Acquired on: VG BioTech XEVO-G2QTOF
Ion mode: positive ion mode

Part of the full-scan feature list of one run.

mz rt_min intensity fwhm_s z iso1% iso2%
1119.389 5.28 8.5e2 1 - - -
636.325 5.29 1.1e3 1 - - -
485.254 5.29 4.7e2 5 - - -
1139.376 5.29 9.3e2 1 - - -
247.134 5.29 5.4e2 2 - - -
646.240 5.29 5.1e2 1 - - -
552.228 5.29 7.0e2 1 - - -
1165.386 5.29 5.5e2 1 - - -
636.296 5.29 5.1e2 1 - - -
616.286 5.29 4.8e2 1 - - -
636.313 5.29 9.7e2 2 - - -
1121.357 5.29 5.8e2 2 1 30 -
111.019 5.29 4.8e2 2 - - -
521.194 5.29 4.6e2 0 - - -
1165.368 5.30 6.9e2 2 - - -
1022.372 5.30 8.1e2 2 1 39 -
513.223 5.30 6.4e2 1 - - -
634.300 5.30 4.9e2 3 - - -
1138.391 5.30 9.0e2 1 - - -
523.213 5.30 8.6e2 3 - - -
521.206 5.30 6.0e2 0 - - -
656.180 5.30 5.3e2 1 - - -
613.199 5.30 5.1e2 0 - - -
616.298 5.30 6.6e2 0 - - -
1120.345 5.31 7.0e2 1 - - -
533.255 5.31 6.3e2 2 - - -
1022.398 5.31 7.6e2 1 - - -
1120.365 5.31 7.4e2 1 - - -
484.208 5.31 1.1e3 2 - - -
539.212 5.31 9.6e2 2 - - -
673.206 5.31 7.0e2 1 - - -
529.217 5.31 6.0e2 1 - - -
484.190 5.31 5.3e2 1 - - -
616.286 5.31 4.6e2 1 - - -
655.173 5.31 1.0e3 1 - - -
491.170 5.31 7.1e2 2 - - -
163.039 5.31 5.8e2 1 - - -
552.234 5.32 1.2e3 1 - - -
637.177 5.32 7.4e2 2 - - -
556.229 5.32 5.1e2 1 - - -
612.255 5.32 1.0e3 1 - - -
665.129 5.32 4.7e2 0 - - -
535.237 5.32 4.6e2 1 - - -
637.171 5.32 6.4e2 1 1 59 104
555.249 5.32 6.3e2 1 - - -
621.203 5.32 5.8e2 1 - - -
597.198 5.32 4.5e2 1 - - -
594.163 5.32 5.5e2 1 - - -
453.274 5.32 8.5e2 1 - - -
616.273 5.32 5.0e2 1 - - -
576.299 5.33 9.1e2 1 - - -
673.194 5.33 8.8e2 1 1 63 -
579.177 5.33 5.5e2 1 - - -
554.239 5.33 7.7e2 2 - - -
596.175 5.33 7.5e2 1 - - -
576.294 5.33 7.2e2 1 - - -
307.168 5.33 1.4e3 1 - - -
276.628 5.33 9.9e2 1 - - -
515.224 5.33 8.6e2 1 - - -
510.196 5.33 7.0e2 0 - - -
202.117 5.33 6.5e2 1 - - -
611.191 5.33 4.8e2 1 - - -
610.266 5.33 4.5e2 1 - - -
363.109 5.33 1.1e3 1 - - -
497.218 5.33 1.0e3 3 1 35 -
125.059 5.33 9.7e2 3 - - -
491.177 5.33 6.0e2 1 - - -
613.267 5.33 9.8e2 1 - - -
431.219 5.33 7.6e2 2 - - -
581.202 5.33 5.9e2 2 - - -
428.190 5.34 1.3e3 3 - - -
614.193 5.34 6.2e2 2 - - -
638.188 5.34 7.5e2 1 - - -
640.190 5.34 7.0e2 2 - - -
504.208 5.34 5.5e2 1 - - -
552.230 5.34 1.5e3 1 - - -
495.207 5.34 1.3e3 1 - - -
628.262 5.34 1.1e3 1 - - -
1136.342 5.34 5.8e2 2 - - -
655.202 5.34 5.5e2 1 - - -
311.236 5.34 4.8e2 1 1 27 -
513.206 5.34 1.4e3 1 1 31 -
619.216 5.34 5.1e2 2 - - -
276.624 5.34 1.1e3 2 - - -
1153.325 5.34 7.8e2 1 - - -
435.253 5.35 7.0e2 1 - - -
202.114 5.35 5.9e2 1 - - -
1170.371 5.35 5.6e2 1 - - -
629.270 5.35 5.2e2 1 - - -
618.712 5.35 9.9e2 2 - - -
1137.355 5.35 6.6e2 3 - - -
592.167 5.35 5.8e2 1 - - -
435.259 5.35 5.2e2 1 - - -
1165.378 5.35 4.8e2 3 1 88 -
647.275 5.35 4.6e2 1 - - -
737.347 5.35 1.3e3 3 - - -
612.252 5.35 8.5e2 1 - - -
588.706 5.35 5.5e2 2 - - -
725.371 5.35 5.1e2 1 - - -
554.252 5.35 4.6e2 1 - - -
638.199 5.35 7.5e2 2 - - -
247.168 5.35 4.8e2 1 - - -
640.200 5.35 1.0e3 3 - - -
515.227 5.35 8.4e2 1 1 35 21
363.111 5.35 6.5e2 1 - - -
504.215 5.35 6.2e2 1 - - -
1251.294 5.36 7.3e2 1 - - -
503.196 5.36 1.2e3 1 1 42 -
595.163 5.36 7.9e2 1 - - -
629.276 5.36 5.4e2 1 - - -
609.170 5.36 7.1e2 1 - - -
612.279 5.36 6.8e2 1 - - -
514.224 5.36 5.5e2 2 - - -
481.220 5.36 4.8e2 2 - - -
613.209 5.36 9.3e2 1 - - -
530.193 5.36 7.4e2 1 - - -
647.254 5.36 5.7e2 1 - - -
547.221 5.36 1.1e3 1 - - -
611.182 5.36 9.0e2 1 - - -
1170.392 5.36 5.3e2 1 - - -
467.230 5.36 5.0e2 1 - - -
423.291 5.36 4.9e2 3 - - -
619.207 5.37 4.9e2 1 - - -
647.263 5.37 4.7e2 1 - - -
441.297 5.37 5.3e2 2 - - -
512.192 5.37 1.1e3 1 - - -
618.720 5.37 6.7e2 1 - - -
628.157 5.37 6.7e2 1 - - -
569.229 5.37 6.2e2 1 - - -
1072.398 5.37 5.3e2 2 1 62 -
613.183 5.37 6.3e2 1 - - -
640.185 5.37 4.5e2 2 - - -
1154.350 5.38 1.2e3 3 - - -
1071.360 5.38 7.9e2 1 - - -
591.163 5.38 6.0e2 1 - - -
1290.323 5.38 9.3e2 4 - - -
672.209 5.38 7.3e2 1 - - -
629.258 5.38 5.7e2 1 - - -
1071.401 5.38 1.2e3 2 - - -
1154.372 5.38 9.1e2 1 - - -
594.169 5.38 7.5e2 1 - - -
628.167 5.38 6.3e2 2 - - -
640.208 5.38 4.5e2 2 - - -
1133.313 5.39 6.0e2 1 - - -
1134.333 5.39 5.8e2 2 - - -
1035.368 5.39 5.1e2 2 - - -
175.149 5.39 4.8e2 2 - - -
1054.367 5.39 1.5e3 2 - - -
690.241 5.39 6.7e2 1 - - -
1035.390 5.39 4.7e2 3 - - -
639.185 5.39 5.3e2 1 - - -
668.190 5.39 4.6e2 2 - - -
1055.410 5.39 5.8e2 1 - - -
628.177 5.39 4.9e2 2 - - -
201.167 5.39 4.6e2 2 - - -
1154.318 5.40 7.5e2 1 - - -
1252.336 5.40 4.8e2 1 - - -
690.234 5.40 1.5e3 1 - - -
287.055 5.40 1.1e3 2 1 19 -
491.165 5.40 5.7e2 1 - - -
499.205 5.40 1.3e3 1 - - -
530.204 5.40 7.5e2 2 1 25 -
491.171 5.40 6.4e2 2 - - -
628.157 5.40 8.8e2 1 - - -
549.216 5.40 5.1e2 1 - - -
608.152 5.41 8.6e2 2 - - -
503.216 5.41 1.1e3 1 - - -
1133.337 5.41 1.0e3 4 - - -
667.201 5.41 7.4e2 1 - - -
691.230 5.41 5.3e2 2 - - -
1054.401 5.41 9.0e2 1 - - -
219.177 5.41 5.2e2 1 - - -
1252.310 5.41 1.1e3 1 1 25 -
1171.371 5.41 9.8e2 2 - - -
672.205 5.41 6.0e2 1 - - -
609.149 5.41 4.8e2 1 - - -
1055.386 5.41 7.0e2 4 - - -
500.201 5.41 5.3e2 4 - - -
690.223 5.42 1.5e3 2 - - -
530.190 5.42 6.4e2 1 - - -
1035.351 5.42 5.1e2 3 - - -
1290.368 5.42 5.1e2 1 - - -
608.156 5.42 1.0e3 1 - - -
1290.343 5.42 9.3e2 3 - - -
569.215 5.42 5.0e2 1 - - -
1072.367 5.42 8.2e2 3 - - -
1154.361 5.42 1.4e3 1 - - -
1252.322 5.42 9.6e2 1 1 36 -
1035.372 5.43 6.7e2 1 - - -
587.238 5.43 5.3e2 1 - - -
527.133 5.43 5.2e2 1 - - -
567.215 5.43 9.0e2 1 - - -
481.221 5.43 4.9e2 1 - - -
1071.367 5.43 1.3e3 2 - - -
163.038 5.43 4.9e2 1 - - -
1072.386 5.43 9.1e2 7 - - -
1154.336 5.43 1.3e3 2 - - -
586.231 5.43 1.0e3 6 - - -
287.057 5.44 7.2e2 0 - - -
668.187 5.44 4.8e2 1 - - -
1134.330 5.44 4.7e2 3 - - -
1171.353 5.44 1.2e3 4 1 20 -
1252.314 5.45 7.8e2 1 - - -
1133.328 5.45 7.5e2 4 - - -
628.166 5.45 7.3e2 3 1 27 -
527.125 5.45 6.2e2 1 - - -
580.193 5.45 5.5e2 1 - - -
567.216 5.45 7.0e2 2 - - -
163.038 5.45 6.6e2 1 - - -
1055.385 5.45 5.2e2 3 - - -
527.139 5.45 5.8e2 1 - - -
494.291 5.46 8.4e2 1 - - -
494.297 5.46 1.0e3 2 1 38 -
466.259 5.46 1.0e3 1 - - -
295.103 5.46 7.2e2 1 - - -
499.235 5.46 5.9e2 2 - - -
634.300 5.46 5.2e2 2 - - -
466.267 5.47 1.0e3 2 - - -
579.190 5.47 1.3e3 4 - - -
263.166 5.47 8.7e2 2 - - -
586.234 5.47 7.4e2 1 - - -
1071.361 5.47 8.0e2 0 - - -
580.186 5.47 4.9e2 2 - - -
499.227 5.48 4.6e2 1 - - -
1154.336 5.48 9.8e2 2 - - -
586.226 5.48 8.5e2 4 - - -
1154.372 5.48 5.9e2 1 - - -
1171.372 5.48 7.6e2 2 - - -
511.179 5.48 6.7e2 1 - - -
569.216 5.48 6.2e2 1 - - -
494.304 5.48 5.6e2 1 - - -
481.201 5.48 4.7e2 1 - - -
511.201 5.49 1.4e3 1 - - -
499.197 5.49 1.3e3 4 1 40 -
1290.303 5.49 5.4e2 1 - - -
493.184 5.49 5.7e2 2 - - -
1252.316 5.50 7.4e2 3 - - -
567.220 5.50 6.2e2 2 - - -
1054.384 5.50 1.4e3 2 - - -
621.199 5.50 6.7e2 1 - - -
668.189 5.50 5.1e2 2 - - -
527.139 5.50 4.5e2 1 - - -
1071.388 5.50 9.4e2 2 - - -
249.184 5.50 8.8e2 2 - - -
621.213 5.50 6.5e2 1 - - -
579.179 5.50 4.6e2 2 - - -
568.219 5.51 1.6e3 3 1 28 -
1252.300 5.51 5.2e2 1 - - -
209.153 5.51 4.6e2 1 - - -
1251.316 5.51 1.3e3 3 - - -
567.214 5.51 6.0e2 2 - - -
1290.334 5.51 5.6e2 1 1 70 33
503.210 5.51 5.3e2 3 - - -
1251.303 5.52 1.2e3 1 - - -
525.271 5.52 1.0e3 1 - - -
1154.351 5.52 6.5e2 1 - - -
628.167 5.52 6.2e2 1 - - -
495.194 5.52 4.8e2 0 1 30 -
1252.339 5.52 4.9e2 1 - - -
530.204 5.52 5.2e2 1 - - -
491.172 5.52 4.5e2 1 - - -
527.127 5.53 4.8e2 2 - - -
1154.329 5.53 5.4e2 0 - - -
622.207 5.53 5.3e2 1 - - -
667.194 5.53 8.2e2 1 - - -
1054.371 5.53 6.5e2 1 - - -
526.272 5.53 7.1e2 1 - - -
163.039 5.53 6.2e2 1 - - -
586.227 5.53 5.7e2 1 - - -
630.273 5.54 1.3e3 3 - - -
482.228 5.54 5.7e2 1 - - -
763.129 5.54 5.1e2 5 1 49 74
634.309 5.54 7.0e2 1 - - -
567.226 5.54 4.6e2 1 - - -
622.199 5.54 6.1e2 1 1 36 -
566.216 5.55 8.6e2 2 - - -
259.206 5.55 5.6e2 2 - - -
1250.319 5.55 1.1e3 1 - - -
482.223 5.55 5.6e2 2 - - -
579.187 5.55 6.1e2 2 - - -
631.277 5.56 4.8e2 1 - - -
259.203 5.56 4.7e2 1 - - -
666.170 5.56 6.7e2 1 - - -
499.187 5.56 5.7e2 1 - - -
674.219 5.56 5.0e2 2 1 34 -
607.146 5.57 6.9e2 3 - - -
667.202 5.57 4.9e2 2 1 44 -
666.185 5.57 1.4e3 1 1 22 -
1152.367 5.58 6.0e2 1 - - -
673.216 5.58 1.4e3 3 - - -
607.157 5.58 6.3e2 1 - - -
566.209 5.58 5.6e2 4 1 56 -
579.180 5.58 4.5e2 1 - - -
491.171 5.59 1.3e3 4 - - -
1295.495 5.59 6.2e2 3 1 37 -
547.192 5.59 7.0e2 1 - - -
568.223 5.59 4.8e2 2 - - -
163.036 5.59 4.7e2 1 - - -
632.279 5.59 4.7e2 1 - - -
1295.165 5.59 5.4e2 3 1 57 -
625.256 5.59 7.0e2 2 - - -
158.960 5.60 6.9e2 2 - - -
525.276 5.60 8.1e2 1 - - -
465.194 5.60 5.5e2 1 - - -
673.207 5.61 7.6e2 1 - - -
656.218 5.62 6.1e2 2 - - -
579.198 5.62 6.3e2 1 - - -
511.201 5.63 5.9e2 1 - - -
589.259 5.63 6.3e2 1 - - -
565.224 5.63 5.0e2 1 - - -
579.190 5.63 8.4e2 3 - - -
620.288 5.63 6.0e2 1 - - -
676.247 5.63 5.9e2 1 - - -
181.123 5.64 5.3e2 3 - - -
1289.142 5.65 6.6e2 1 - - -
967.622 5.65 1.1e3 2 2 66 -
1290.830 5.65 1.1e3 3 1 20 -
967.375 5.65 6.5e2 2 - - -
110.019 5.65 4.5e2 2 - - -
1289.170 5.66 1.1e3 3 3 168 -
449.106 5.66 6.0e2 1 - - -
648.283 5.66 5.7e2 3 1 29 -
188.200 5.66 4.7e2 3 - - -
967.887 5.66 5.8e2 1 - - -
1291.168 5.67 6.6e2 3 - - -
639.182 5.67 4.7e2 1 - - -
158.961 5.67 7.8e2 5 - - -
343.285 5.67 4.5e2 3 - - -
333.088 5.67 8.1e2 0 - - -
307.260 5.68 4.8e2 2 - - -
621.166 5.68 7.2e2 1 1 41 -
704.258 5.68 5.6e2 2 - - -
163.038 5.68 4.6e2 4 - - -
1290.855 5.68 6.0e2 2 - - -
646.270 5.69 9.5e2 1 - - -
333.083 5.69 7.4e2 2 - - -
311.572 5.69 6.8e2 4 2 44 -
1035.352 5.69 7.8e2 1 1 37 -
620.285 5.69 4.8e2 1 - - -
324.098 5.69 4.7e2 1 - - -
1053.379 5.70 1.0e3 1 1 50 34
312.573 5.70 5.8e2 2 - - -
455.274 5.70 5.6e2 1 - - -
638.319 5.70 1.4e3 1 - - -
493.192 5.70 5.0e2 1 1 30 -
449.109 5.70 5.0e2 5 - - -
465.190 5.70 7.6e2 4 - - -
621.166 5.70 9.6e2 1 - - -
333.087 5.70 9.0e2 4 - - -
1290.834 5.70 5.4e2 1 - - -
595.178 5.70 5.0e2 1 - - -
464.179 5.70 9.8e2 1 - - -
1035.370 5.70 8.2e2 2 - - -
1290.169 5.71 6.1e2 1 - - -
566.149 5.71 6.1e2 4 1 58 -
279.650 5.71 5.5e2 1 2 43 -
620.295 5.71 5.3e2 1 - - -
279.646 5.71 6.7e2 3 2 35 -
647.273 5.71 4.8e2 3 - - -
572.252 5.71 6.3e2 1 1 41 -
481.191 5.71 1.1e3 2 - - -
1053.379 5.71 8.5e2 2 - - -
646.266 5.71 1.2e3 6 - - -
464.171 5.71 5.1e2 2 - - -
595.186 5.71 4.9e2 3 - - -
455.278 5.71 4.7e2 2 - - -
525.271 5.72 5.0e2 2 - - -
158.961 5.74 8.1e2 6 - - -
927.456 5.74 4.8e2 3 - - -
621.173 5.75 5.7e2 3 - - -
565.209 5.75 5.6e2 1 - - -
909.448 5.75 4.7e2 2 - - -
377.321 5.75 6.0e2 2 - - -
485.200 5.75 5.1e2 2 - - -
644.387 5.75 5.0e2 2 - - -
111.020 5.75 8.8e2 6 - - -
449.231 5.75 5.1e2 1 - - -
717.304 5.75 4.8e2 0 - - -
483.238 5.75 7.0e2 3 - - -
643.388 5.75 7.5e2 2 - - -
112.018 5.75 4.9e2 1 - - -
548.201 5.76 1.1e3 1 - - -
549.221 5.76 5.1e2 1 - - -
598.224 5.76 5.0e2 1 - - -
692.230 5.76 1.3e3 3 1 28 -
607.240 5.76 6.1e2 4 - - -
483.234 5.76 5.0e2 1 - - -
676.244 5.76 4.8e2 3 - - -
692.217 5.76 7.9e2 1 1 46 -
505.214 5.76 5.9e2 1 - - -
574.262 5.76 5.8e2 1 - - -
577.217 5.76 5.3e2 3 1 29 -
395.328 5.76 1.0e3 4 - - -
433.166 5.77 4.7e2 3 - - -
395.335 5.77 8.1e2 1 - - -
673.229 5.77 4.8e2 1 - - -
431.220 5.77 1.0e3 2 1 21 -
672.214 5.77 1.3e3 2 - - -
465.193 5.77 8.7e2 1 - - -
567.166 5.77 5.3e2 2 1 41 -
